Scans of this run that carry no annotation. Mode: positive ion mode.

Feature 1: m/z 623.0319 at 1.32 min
623.032=1000,
540.004=940,
477.986=351,
558.016=312,
393.965=222,
475.990=202,
455.984=193,
413.971=145,
415.967=137,
331.945=113,
541.008=106,
351.952=79,
289.933=65,
457.979=51,
395.962=48,
353.948=47,
373.958=43,
269.925=42,
125.968=37,
333.941=37,
290.917=36

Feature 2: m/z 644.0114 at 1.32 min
644.011=1000,
327.222=700,
325.203=552,
602.019=239,
328.226=230,
341.202=156,
326.208=144,
339.186=141,
342.201=114,
623.030=47,
340.186=42,
603.030=36,
343.212=35,
513.945=35

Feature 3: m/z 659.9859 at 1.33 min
341.200=1000,
342.203=318,
343.218=284,
355.186=239,
340.185=211,
357.193=198,
345.230=138,
602.021=117,
339.183=114,
327.217=93,
325.198=77,
328.219=67,
622.026=62,
323.201=59,
657.365=52,
301.064=49,
382.874=49

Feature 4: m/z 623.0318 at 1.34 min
623.032=1000,
540.004=862,
477.985=340,
558.016=297,
393.965=211,
475.990=210,
455.983=174,
413.970=134,
415.967=116,
331.946=105,
541.006=98,
351.952=77,
289.932=54,
269.924=51,
457.979=50,
353.946=44,
290.918=38,
395.961=36

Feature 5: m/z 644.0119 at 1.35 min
644.012=1000,
327.219=494,
325.207=369,
602.022=297,
339.185=153,
326.209=146,
341.200=140,
328.229=87,
357.201=62,
583.025=45,
329.228=44,
603.022=40,
538.007=39,
309.938=36,
344.895=34,
342.202=33,
291.958=32,
448.898=32,
498.832=31,
637.974=31,
343.214=31

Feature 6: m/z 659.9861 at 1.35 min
341.200=1000,
342.203=316,
339.187=241,
355.180=180,
343.214=160,
357.197=153,
345.229=138,
343.181=83,
359.206=80,
356.185=77,
622.025=63,
602.009=54,
327.219=53,
340.189=52,
514.985=44,
502.770=42,
325.205=42,
387.248=42,
547.141=41,
510.823=40,
264.255=40,
345.162=39

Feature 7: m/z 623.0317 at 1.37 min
623.032=1000,
540.005=828,
477.986=349,
558.015=280,
393.963=206,
475.990=198,
455.984=171,
413.971=118,
415.967=115,
541.007=102,
331.944=100,
351.952=72,
289.931=55,
457.979=45,
269.926=41,
478.985=40,
290.917=39,
353.947=37,
333.940=37

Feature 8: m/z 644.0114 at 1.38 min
644.009=1000,
327.221=856,
325.205=606,
339.185=338,
341.199=304,
602.029=209,
328.226=204,
326.204=187,
343.214=97,
603.036=91,
327.187=79,
342.211=68,
340.190=60,
540.001=56,
329.229=53,
323.195=50,
301.135=49

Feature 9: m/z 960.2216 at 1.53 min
644.011=1000,
339.185=664,
341.200=650,
340.188=198,
342.204=133,
645.013=121,
337.173=67,
343.215=62,
357.195=47,
325.203=35

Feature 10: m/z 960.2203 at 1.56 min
644.011=1000,
339.184=836,
341.199=692,
645.014=149,
340.186=126,
357.197=83,
342.204=82,
343.225=35,
646.014=31

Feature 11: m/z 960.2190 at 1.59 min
644.012=1000,
339.184=770,
341.200=514,
340.191=176,
645.010=146,
342.202=127,
343.214=110,
357.193=97,
337.168=68,
325.205=37,
226.937=35,
646.008=31

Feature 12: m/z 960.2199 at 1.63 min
644.011=1000,
339.184=810,
341.202=656,
340.187=184,
645.012=159,
357.195=100,
342.204=97,
343.216=72,
337.168=55

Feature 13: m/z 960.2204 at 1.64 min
644.009=1000,
339.184=934,
341.200=706,
340.189=275,
342.202=115,
645.013=103,
343.213=91,
357.194=86,
337.167=80,
327.217=54

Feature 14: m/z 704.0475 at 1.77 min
644.012=1000,
645.012=206,
385.224=66,
385.194=65,
355.178=61,
389.185=53,
646.009=47,
341.199=47,
387.235=45,
602.030=38,
399.204=32,
685.974=32

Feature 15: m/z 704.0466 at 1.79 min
644.010=1000,
645.018=157,
385.226=66,
389.192=64,
339.181=61,
387.204=53,
385.187=43,
399.211=41,
602.012=39,
355.213=38,
622.038=32

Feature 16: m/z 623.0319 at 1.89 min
623.032=1000,
540.004=858,
477.986=335,
558.015=279,
475.990=196,
393.964=196,
455.983=179,
413.970=124,
331.944=109,
415.967=102,
541.007=99,
351.952=75,
457.979=61,
289.932=54,
478.985=43,
290.918=36,
353.948=35

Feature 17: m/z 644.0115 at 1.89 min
644.010=1000,
327.221=783,
325.204=577,
602.020=427,
328.220=317,
339.182=237,
326.209=150,
343.217=107,
341.197=75,
331.136=70,
622.031=64,
340.194=61,
327.178=56,
329.162=44,
496.809=41,
494.906=41

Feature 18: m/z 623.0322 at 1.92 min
623.032=1000,
540.004=822,
477.985=312,
558.015=267,
475.990=191,
393.964=182,
455.984=161,
413.972=131,
415.967=117,
331.944=95,
541.008=94,
351.951=77,
457.978=57,
289.932=52,
373.957=40,
353.947=39,
269.925=37,
478.983=36,
559.016=36,
395.960=35

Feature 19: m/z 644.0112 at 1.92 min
327.218=1000,
644.011=958,
325.208=411,
339.185=334,
602.023=301,
341.202=233,
326.210=231,
328.225=229,
329.232=140,
342.202=79,
603.026=66,
296.107=63,
617.973=63,
325.172=63,
532.798=62,
345.235=58,
428.852=54,
158.909=52,
347.171=51

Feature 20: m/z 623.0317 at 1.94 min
623.032=1000,
540.004=824,
477.986=349,
558.015=269,
393.964=191,
475.989=189,
455.983=170,
413.972=118,
415.967=117,
331.945=99,
541.007=87,
351.952=74,
457.979=56,
289.932=52,
353.947=44,
478.988=36,
287.937=36

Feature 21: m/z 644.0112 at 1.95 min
327.219=1000,
644.010=967,
325.203=667,
602.020=433,
341.204=349,
339.190=218,
326.206=211,
328.222=209,
340.191=125,
622.031=98,
343.210=79,
323.186=60,
582.014=58,
519.003=57,
603.029=54,
498.901=54,
327.168=53,
443.543=52,
523.346=52

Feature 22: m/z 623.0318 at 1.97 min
623.031=1000,
540.004=829,
477.986=308,
558.017=290,
393.965=194,
475.989=183,
455.983=161,
415.967=127,
413.972=112,
331.945=111,
541.006=89,
289.932=57,
351.951=57,
457.981=49,
478.985=45,
395.960=40,
287.936=37,
373.958=37,
353.947=36

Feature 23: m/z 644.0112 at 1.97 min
644.010=1000,
327.219=908,
325.205=714,
341.202=250,
339.183=231,
328.220=170,
326.209=152,
602.032=139,
340.186=128,
622.036=72,
582.021=51,
519.995=46,
603.017=43,
540.839=40,
309.203=40,
325.161=38,
432.178=38

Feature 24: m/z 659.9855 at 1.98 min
341.200=1000,
343.214=328,
339.185=259,
342.202=222,
340.189=195,
355.182=194,
327.221=138,
357.196=125,
602.024=105,
355.217=97,
325.202=78,
356.185=70,
345.168=63,
328.232=60,
359.207=60,
357.168=52,
488.056=49,
316.973=48,
614.790=48

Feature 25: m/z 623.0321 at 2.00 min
623.032=1000,
540.004=850,
477.986=341,
558.015=290,
475.990=203,
393.964=202,
455.983=151,
415.967=130,
413.971=116,
331.944=103,
541.005=99,
351.951=74,
289.933=51,
457.979=40,
269.925=40,
478.987=38,
290.916=36

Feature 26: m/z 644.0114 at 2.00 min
644.011=1000,
325.203=659,
327.220=651,
602.021=253,
341.199=216,
326.204=154,
328.224=134,
339.189=107,
340.193=69,
329.229=55,
639.947=55,
250.922=54,
622.033=53,
329.205=49,
359.183=49,
603.037=48,
457.012=46,
460.847=44,
470.825=44,
343.217=44,
357.151=43,
389.846=41

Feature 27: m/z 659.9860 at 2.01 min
341.199=1000,
339.181=434,
355.179=327,
343.221=175,
342.209=143,
357.199=140,
325.207=130,
343.188=130,
340.186=112,
327.219=110,
602.019=97,
622.025=96,
356.182=82,
345.221=62,
344.218=62,
326.202=57

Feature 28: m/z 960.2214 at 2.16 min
644.013=1000,
339.184=818,
341.200=514,
645.018=136,
340.188=126,
342.203=88,
357.195=66,
343.214=55

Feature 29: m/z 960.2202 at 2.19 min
644.011=1000,
339.184=684,
341.201=450,
645.014=144,
340.188=137,
357.198=116,
342.201=100,
343.207=61,
325.203=34,
226.941=31

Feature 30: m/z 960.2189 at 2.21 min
644.011=1000,
339.184=886,
341.199=521,
340.187=170,
645.015=144,
342.202=140,
357.194=79,
337.164=51,
646.016=41,
343.212=32

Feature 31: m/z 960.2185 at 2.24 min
644.009=1000,
339.184=925,
341.201=584,
340.188=312,
342.204=161,
645.013=126,
343.214=104,
357.194=76,
337.172=52,
325.206=35

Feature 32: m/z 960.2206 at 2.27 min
644.010=1000,
339.185=685,
341.201=624,
340.190=140,
357.195=117,
645.019=112,
343.218=62,
342.205=60,
337.169=56,
358.200=37,
345.227=34,
325.204=34

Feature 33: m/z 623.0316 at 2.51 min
623.031=1000,
540.004=838,
477.986=301,
558.015=276,
393.963=185,
455.984=177,
475.990=174,
413.972=124,
541.008=108,
415.967=103,
331.945=102,
351.952=72,
289.932=50,
457.979=49,
353.948=40,
329.949=40,
269.925=37

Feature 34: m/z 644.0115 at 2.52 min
644.010=1000,
327.222=595,
325.203=417,
602.023=207,
341.199=184,
339.185=173,
328.223=129,
342.199=106,
326.211=97,
622.026=55,
376.844=47,
464.788=47,
214.904=44,
327.168=44,
517.999=44,
356.730=37,
340.188=36,
478.421=36

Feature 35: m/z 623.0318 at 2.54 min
623.031=1000,
540.004=886,
477.985=324,
558.016=286,
393.964=186,
475.991=185,
455.984=169,
413.972=124,
415.966=118,
331.944=108,
541.007=94,
351.951=68,
289.934=59,
559.020=44,
457.981=44,
329.949=41,
333.941=38,
478.983=37,
353.948=37

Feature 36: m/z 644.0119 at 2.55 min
644.015=1000,
327.218=958,
325.205=537,
602.023=328,
326.205=255,
341.197=181,
339.183=157,
328.222=121,
622.027=105,
342.200=78,
343.211=63,
455.986=56,
90.950=49,
508.873=48,
524.926=47,
523.424=46,
314.858=45,
413.393=44

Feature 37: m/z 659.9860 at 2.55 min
341.200=1000,
342.202=412,
339.182=304,
343.215=232,
355.185=186,
344.219=147,
345.232=142,
622.033=128,
357.197=117,
602.017=100,
340.185=87,
327.222=83,
356.179=73,
526.843=63,
443.149=60,
375.223=56,
325.203=56,
437.328=56

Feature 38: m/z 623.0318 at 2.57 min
623.032=1000,
540.005=872,
477.986=350,
558.015=304,
393.964=209,
475.990=204,
455.984=186,
413.971=143,
415.966=131,
331.945=112,
541.008=110,
351.952=91,
457.981=58,
289.932=50,
269.925=45,
290.917=44,
353.946=43,
125.968=41,
559.018=40,
478.983=40,
373.957=40,
395.961=40

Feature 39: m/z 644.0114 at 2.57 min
644.009=1000,
327.219=865,
325.203=764,
341.196=256,
326.210=191,
602.019=170,
328.223=160,
327.179=143,
339.182=107,
357.193=71,
329.226=59,
603.023=51,
343.211=51

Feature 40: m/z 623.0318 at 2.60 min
623.031=1000,
540.004=820,
477.986=298,
558.015=250,
393.964=179,
475.990=177,
455.983=149,
413.971=114,
415.967=112,
331.946=95,
541.007=83,
351.951=69,
289.932=58,
457.980=58,
353.947=43,
290.916=35,
269.925=35

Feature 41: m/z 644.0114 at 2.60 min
644.012=1000,
327.219=700,
325.204=587,
602.031=211,
339.182=195,
341.199=113,
326.203=110,
328.220=86,
603.023=58,
343.213=54,
620.954=52,
540.005=46,
582.019=45,
622.026=44,
345.226=38,
329.134=37,
188.989=36,
448.825=35,
214.907=34

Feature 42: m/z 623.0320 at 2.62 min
623.032=1000,
540.004=746,
477.986=278,
558.014=250,
475.991=166,
393.964=164,
455.984=136,
413.972=102,
415.968=98,
331.945=93,
541.008=79,
351.952=64,
457.979=45,
289.932=43

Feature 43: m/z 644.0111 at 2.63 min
644.010=1000,
327.220=623,
325.206=543,
339.184=246,
602.025=227,
326.207=172,
328.224=147,
341.196=88,
622.026=68,
274.901=67,
331.142=56,
297.981=49,
637.965=49,
340.188=44,
343.179=42,
162.896=39,
289.970=38,
323.192=37

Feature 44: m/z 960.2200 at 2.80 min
644.012=1000,
339.184=972,
341.199=659,
340.188=244,
645.014=193,
342.202=178,
343.212=135,
357.196=101,
358.201=64,
500.861=44,
226.939=41,
327.210=32

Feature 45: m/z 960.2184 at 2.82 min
644.011=1000,
339.184=660,
341.200=546,
340.187=150,
342.206=122,
645.014=111,
357.194=108,
343.212=73

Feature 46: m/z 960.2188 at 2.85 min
644.010=1000,
339.184=760,
341.200=633,
645.013=167,
340.188=130,
342.204=118,
357.200=82,
343.213=33,
646.019=31

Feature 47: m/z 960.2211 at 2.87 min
644.011=1000,
339.184=803,
341.200=575,
340.187=153,
357.196=140,
342.205=129,
645.020=125,
343.209=62,
646.024=53,
325.204=44

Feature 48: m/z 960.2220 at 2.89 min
644.008=1000,
339.183=693,
341.201=584,
645.012=187,
342.203=184,
340.189=152,
357.196=128,
343.214=93,
337.163=74,
646.018=33,
355.182=30

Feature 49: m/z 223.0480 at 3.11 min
208.995=1000,
207.014=976,
190.983=781,
191.986=325,
209.997=242,
118.972=208,
84.929=172,
169.016=153,
176.959=153,
196.958=140,
73.014=123,
128.999=120,
160.940=112,
158.947=106,
105.043=100,
194.976=100

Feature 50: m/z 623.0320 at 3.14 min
623.032=1000,
540.004=789,
477.986=301,
558.015=301,
393.964=185,
475.989=175,
455.983=164,
415.967=106,
413.971=105,
331.945=96,
541.007=94,
351.953=65,
289.932=50,
457.980=48,
559.019=40,
478.981=39,
269.926=38,
287.937=37,
333.940=36

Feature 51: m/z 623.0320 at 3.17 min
623.031=1000,
540.004=872,
477.987=333,
558.015=277,
475.990=201,
393.964=187,
455.983=161,
415.967=138,
413.973=123,
541.007=113,
331.945=103,
351.952=67,
289.931=63,
457.980=51,
353.948=49,
290.916=42,
329.949=39

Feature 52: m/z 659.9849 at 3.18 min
341.200=1000,
339.184=266,
342.207=237,
343.215=160,
355.176=142,
357.192=107,
345.234=101,
343.178=98,
327.218=81,
326.204=55,
352.070=51,
359.217=51,
388.902=51,
346.162=47,
397.200=45,
432.822=44,
288.911=43

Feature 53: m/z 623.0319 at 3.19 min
623.031=1000,
540.004=824,
477.985=303,
558.016=291,
475.990=201,
393.964=186,
455.983=162,
413.971=127,
415.967=106,
541.006=98,
331.945=81,
351.952=63,
289.932=56,
457.977=55,
353.947=48,
291.927=39,
373.956=37,
290.916=35,
478.983=35

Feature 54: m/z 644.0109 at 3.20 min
644.014=1000,
327.219=686,
325.203=674,
339.183=261,
328.224=234,
341.200=205,
602.024=178,
326.206=102,
622.032=83,
309.207=75,
343.215=62,
340.194=55,
396.851=54,
397.235=54

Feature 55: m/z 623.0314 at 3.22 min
623.032=1000,
540.004=842,
477.986=319,
558.015=264,
475.990=212,
393.965=193,
455.984=167,
413.971=127,
415.966=115,
541.008=95,
331.944=90,
351.952=64,
457.979=50,
289.932=46,
395.960=42,
373.958=40,
269.924=37,
353.947=36

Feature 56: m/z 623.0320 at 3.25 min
623.032=1000,
540.004=904,
477.986=322,
558.015=287,
393.965=181,
475.990=175,
455.982=160,
415.967=121,
413.971=116,
331.945=99,
541.007=93,
351.952=74,
289.933=60,
457.979=51,
269.925=40,
478.984=40,
329.949=37,
353.946=37,
333.939=36

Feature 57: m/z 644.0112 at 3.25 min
327.220=1000,
644.011=855,
325.205=547,
326.205=270,
339.184=230,
328.220=140,
341.207=124,
304.897=76,
329.202=71,
329.229=69,
529.139=68,
602.011=63,
357.201=55,
366.869=54,
622.035=54,
307.004=53

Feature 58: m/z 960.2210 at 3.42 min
644.010=1000,
339.185=788,
341.201=677,
342.203=165,
645.016=133,
340.190=120,
343.213=105,
357.200=44,
339.145=38,
337.168=31

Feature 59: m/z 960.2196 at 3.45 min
644.011=1000,
341.199=960,
339.185=922,
340.188=203,
645.016=195,
342.203=118,
357.194=113,
343.211=59,
337.160=58,
325.202=41,
345.228=40,
158.936=36,
730.648=34,
90.950=32

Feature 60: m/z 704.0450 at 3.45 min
644.008=1000,
645.010=143,
389.186=121,
399.213=75,
385.227=70,
622.027=66,
327.219=65,
340.189=56,
389.294=45,
341.201=44,
387.212=44,
388.249=41,
226.932=40,
347.143=40,
646.020=39,
339.180=37,
602.021=36,
390.196=34

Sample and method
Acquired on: maXis
Sample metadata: method: C18 reverse phase, ESI positive, maXis; run type: blank
Study: Sarcophyton coral samples from Palau
Keywords: coral
Repository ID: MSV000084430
